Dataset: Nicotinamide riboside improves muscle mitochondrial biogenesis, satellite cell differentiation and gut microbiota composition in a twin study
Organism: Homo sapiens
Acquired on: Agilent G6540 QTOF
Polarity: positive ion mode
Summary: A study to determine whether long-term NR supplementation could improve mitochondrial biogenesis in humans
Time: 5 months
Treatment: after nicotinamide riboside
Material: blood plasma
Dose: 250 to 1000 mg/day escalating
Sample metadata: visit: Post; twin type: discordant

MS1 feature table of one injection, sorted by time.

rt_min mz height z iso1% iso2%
12.09 224.131 6.1e2 - - -
12.09 746.564 6.0e2 - - -
12.09 223.177 4.1e2 - - -
12.10 297.242 5.1e2 - - -
12.10 629.501 5.0e2 - - -
12.10 323.290 4.9e2 - - -
12.10 241.170 4.0e2 - - -
12.10 392.291 3.9e2 - - -
12.10 520.340 3.8e2 - - -
12.11 453.398 1.2e3 - - -
12.11 171.101 5.6e2 - - -
12.11 182.136 4.3e2 - - -
12.11 197.123 3.9e2 - - -
12.11 184.985 3.9e2 - - -
12.11 258.206 3.8e2 - - -
12.12 277.199 8.8e2 - - -
12.12 356.079 7.0e2 - - -
12.12 209.164 6.5e2 - - -
12.12 216.196 5.1e2 - - -
12.12 396.357 4.6e2 - - -
12.12 318.316 4.6e2 - - -
12.12 226.122 4.5e2 - - -
12.13 234.097 6.0e2 - - -
12.13 394.166 5.9e2 - - -
12.13 256.228 5.4e2 - - -
12.13 112.039 5.3e2 - - -
12.13 185.166 4.7e2 - - -
12.13 252.205 4.4e2 - - -
12.14 213.145 8.1e2 - - -
12.14 170.128 6.0e2 - - -
12.14 200.165 5.7e2 - - -
12.14 528.436 4.4e2 - - -
12.15 426.367 5.3e2 - - -
12.15 294.256 4.9e2 - - -
12.15 542.426 4.4e2 - - -
12.15 133.104 4.4e2 - - -
12.16 283.174 6.5e2 - - -
12.16 343.297 5.0e2 - - -
12.16 440.356 5.0e2 - - -
12.16 421.350 3.9e2 - - -
12.17 325.202 6.3e2 - - -
12.17 123.054 6.2e2 - - -
12.17 711.210 4.3e2 - - -
12.17 208.135 4.2e2 - - -
12.17 388.251 4.2e2 - - -
12.19 316.321 7.0e2 - - -
12.19 645.498 4.1e2 - - -
12.20 139.050 7.0e2 - - -
12.20 454.375 6.2e2 - - -
12.20 294.251 5.3e2 - - -
12.20 209.203 5.3e2 - - -
12.20 313.328 5.2e2 - - -
12.20 178.123 4.3e2 - - -
12.20 309.226 4.1e2 - - -
12.21 185.128 8.1e2 - - -
12.21 111.091 7.6e2 - - -
12.21 199.179 4.0e2 - - -
12.22 199.130 1.1e3 - - -
12.22 141.102 5.4e2 - - -
12.22 410.347 5.1e2 - - -
12.22 298.047 5.0e2 - - -
12.22 115.086 3.8e2 - - -
12.23 300.203 9.0e2 - - -
12.23 133.076 8.0e2 - - -
12.23 171.149 7.0e2 - - -
12.23 230.175 6.9e2 - - -
12.23 164.143 4.9e2 - - -
12.23 673.528 4.6e2 - - -
12.23 197.129 3.9e2 - - -
12.24 228.231 5.5e2 - - -
12.24 121.089 4.6e2 - - -
12.25 422.347 5.3e2 - - -
12.25 185.163 4.7e2 - - -
12.25 198.185 4.7e2 - - -
12.25 542.425 3.9e2 - - -
12.26 295.224 3.8e2 - - -
12.27 224.178 5.4e2 - - -
12.27 227.209 4.0e2 - - -
12.27 177.109 3.8e2 - - -
12.28 659.511 5.8e2 - - -
12.28 125.071 4.4e2 - - -
12.29 528.425 4.5e2 - - -
12.29 676.682 4.3e2 - - -
12.29 128.107 4.1e2 - - -
12.29 410.354 3.9e2 - - -
12.30 155.118 8.0e2 - - -
12.30 312.159 6.2e2 - - -
12.30 372.345 6.0e2 - - -
12.31 279.159 5.6e2 - - -
12.31 216.194 4.9e2 - - -
12.31 311.183 4.0e2 - - -
12.31 470.384 3.8e2 - - -
12.32 349.294 4.8e2 - - -
12.33 251.155 6.6e2 - - -
12.33 167.115 4.6e2 - - -
12.33 306.280 4.2e2 - - -
12.33 498.425 4.1e2 - - -
12.33 123.055 3.8e2 - - -
12.34 498.400 6.2e2 - - -
12.34 133.076 5.5e2 - - -
